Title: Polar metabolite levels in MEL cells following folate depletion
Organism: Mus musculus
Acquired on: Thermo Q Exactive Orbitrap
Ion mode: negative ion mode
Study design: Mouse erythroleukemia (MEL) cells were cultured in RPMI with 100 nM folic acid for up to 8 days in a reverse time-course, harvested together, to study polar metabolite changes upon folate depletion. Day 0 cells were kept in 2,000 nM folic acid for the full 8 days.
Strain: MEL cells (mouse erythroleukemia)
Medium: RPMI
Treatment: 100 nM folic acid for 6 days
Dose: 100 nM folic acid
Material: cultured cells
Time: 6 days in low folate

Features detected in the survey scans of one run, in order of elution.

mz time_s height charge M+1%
141.020 1184 2.6e4 - -
480.739 1185 4.9e5 1 8
282.888 1185 1.4e5 - -
298.878 1185 1.2e5 - -
160.956 1185 7.2e4 - -
138.948 1185 6.5e4 - -
444.782 1185 4.8e4 - -
522.730 1185 4.6e4 - -
720.609 1185 4.4e4 - -
194.908 1185 4.3e4 - -
504.784 1185 3.6e4 - -
702.637 1185 3.6e4 - -
151.052 1185 3.4e4 - -
144.067 1185 3.3e4 - -
346.823 1185 2.4e4 - -
111.009 1186 2.9e5 - -
580.697 1186 1.7e5 - -
718.610 1186 7.6e4 - -
134.048 1186 7.4e4 - -
236.919 1186 6.7e4 - -
238.898 1186 6.6e4 - -
582.695 1186 6.5e4 - -
538.704 1186 6.0e4 - -
224.884 1186 5.8e4 - -
880.505 1186 5.3e4 - -
376.812 1186 5.1e4 - -
203.909 1186 4.7e4 - -
878.506 1186 4.2e4 - -
726.616 1186 3.3e4 - -
118.964 1188 3.1e5 - -
618.654 1188 1.9e5 - -
96.970 1188 1.7e5 - -
98.949 1188 1.0e5 - -
160.942 1188 8.3e4 - -
620.652 1188 7.8e4 - -
756.568 1188 5.6e4 - -
341.821 1188 4.8e4 - -
680.655 1188 4.5e4 - -
127.052 1188 4.4e4 - -
896.478 1188 4.3e4 - -
374.832 1188 3.9e4 - -
157.087 1188 3.4e4 - -
135.971 1188 3.4e4 - -
220.180 1188 3.3e4 - -
818.568 1188 3.0e4 - -
420.801 1189 4.4e5 - -
322.842 1189 2.2e5 - -
536.706 1189 1.2e5 - -
134.971 1189 9.0e4 - -
658.671 1189 7.6e4 - -
382.845 1189 6.4e4 - -
758.568 1189 4.3e4 - -
674.620 1189 4.0e4 - -
171.067 1189 3.7e4 - -
116.950 1189 3.6e4 - -
660.671 1189 3.6e4 - -
577.692 1189 3.0e4 - -
224.890 1189 2.9e4 - -
160.895 1189 2.8e4 - -
460.756 1191 1.6e5 - -
422.799 1191 1.4e5 - -
696.630 1191 1.0e5 - -
362.797 1191 8.7e4 - -
522.756 1191 7.2e4 - -
380.824 1191 6.4e4 - -
418.764 1191 6.0e4 - -
116.953 1191 6.0e4 - -
240.884 1191 4.6e4 - -
376.800 1191 4.4e4 - -
796.587 1191 4.0e4 - -
176.029 1191 2.8e4 - -
458.758 1192 4.0e5 - -
238.865 1192 3.3e5 - -
596.670 1192 3.2e5 1 11
116.955 1192 2.8e5 - -
634.628 1192 2.5e5 - -
552.679 1192 1.7e5 - -
636.626 1192 1.4e5 - -
554.679 1192 1.1e5 - -
285.855 1192 1.1e5 - -
396.798 1192 1.0e5 - -
160.956 1192 1.0e5 - -
174.925 1192 9.9e4 - -
158.971 1192 9.7e4 - -
158.912 1192 8.5e4 - -
772.542 1192 7.5e4 - -
872.499 1192 7.1e4 - -
698.628 1192 6.6e4 - -
219.883 1192 6.5e4 - -
240.864 1192 6.4e4 - -
600.666 1192 5.4e4 - -
100.965 1192 5.2e4 - -
856.525 1192 4.9e4 - -
620.717 1192 4.8e4 - -
132.937 1192 3.9e4 - -
236.765 1192 3.8e4 - -
154.979 1192 2.8e4 - -
556.677 1192 2.4e4 - -
240.858 1194 3.7e5 - -
116.963 1194 2.8e5 - -
